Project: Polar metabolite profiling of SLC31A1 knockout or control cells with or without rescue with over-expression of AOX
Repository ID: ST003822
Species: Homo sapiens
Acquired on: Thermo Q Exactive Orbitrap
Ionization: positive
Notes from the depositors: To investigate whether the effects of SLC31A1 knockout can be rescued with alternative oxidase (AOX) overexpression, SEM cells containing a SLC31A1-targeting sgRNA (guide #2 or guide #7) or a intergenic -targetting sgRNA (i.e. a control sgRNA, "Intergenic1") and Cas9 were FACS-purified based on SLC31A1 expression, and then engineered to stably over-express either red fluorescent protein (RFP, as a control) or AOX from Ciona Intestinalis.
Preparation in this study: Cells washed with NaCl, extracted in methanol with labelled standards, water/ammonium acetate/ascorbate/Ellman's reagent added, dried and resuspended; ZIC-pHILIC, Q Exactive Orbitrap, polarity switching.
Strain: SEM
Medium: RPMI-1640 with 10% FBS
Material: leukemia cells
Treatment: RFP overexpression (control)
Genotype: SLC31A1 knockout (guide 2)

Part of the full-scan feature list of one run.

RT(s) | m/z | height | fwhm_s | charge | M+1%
491 | 259.092 | 1.6e5 | 34 | - | -
491 | 123.989 | 1.4e5 | 17 | - | -
491 | 203.056 | 1.0e5 | 40 | - | -
491 | 386.129 | 6.4e4 | 31 | - | -
491 | 118.050 | 5.7e4 | 14 | - | -
491 | 286.112 | 4.8e4 | 6 | - | -
493 | 302.097 | 4.0e5 | 18 | - | -
493 | 347.057 | 2.7e5 | 23 | - | -
493 | 666.129 | 2.7e5 | 12 | 1 | 28
493 | 273.058 | 1.5e5 | 22 | - | -
493 | 366.138 | 1.4e5 | 91 | - | -
493 | 361.074 | 1.1e5 | 18 | - | -
493 | 170.045 | 8.5e4 | 31 | - | -
493 | 317.047 | 8.2e4 | 19 | - | -
493 | 246.108 | 7.5e4 | 15 | - | -
493 | 472.239 | 6.6e4 | 8 | - | -
493 | 429.062 | 5.3e4 | 9 | - | -
494 | 297.068 | 7.8e4 | 8 | - | -
494 | 461.358 | 6.4e4 | 28 | - | -
494 | 266.106 | 5.1e4 | 6 | - | -
494 | 234.061 | 4.6e4 | 12 | - | -
496 | 563.108 | 7.4e4 | 9 | - | -
496 | 354.102 | 5.6e4 | 12 | - | -
497 | 146.081 | 1.4e5 | 31 | - | -
497 | 314.084 | 1.1e5 | 12 | - | -
497 | 340.076 | 7.4e4 | 9 | - | -
497 | 269.106 | 4.9e4 | 8 | - | -
497 | 372.091 | 4.4e4 | 11 | - | -
499 | 270.109 | 8.7e4 | 33 | - | -
499 | 318.117 | 5.7e4 | 12 | - | -
499 | 434.096 | 5.5e4 | 15 | - | -
499 | 413.067 | 4.4e4 | 8 | - | -
500 | 231.047 | 1.8e5 | 11 | - | -
500 | 349.123 | 1.2e5 | 17 | - | -
500 | 191.103 | 1.0e5 | 15 | - | -
500 | 267.090 | 7.9e4 | 31 | - | -
500 | 228.050 | 6.9e4 | 25 | - | -
500 | 348.139 | 5.6e4 | 12 | - | -
500 | 263.124 | 5.3e4 | 9 | - | -
500 | 346.123 | 4.4e4 | 8 | - | -
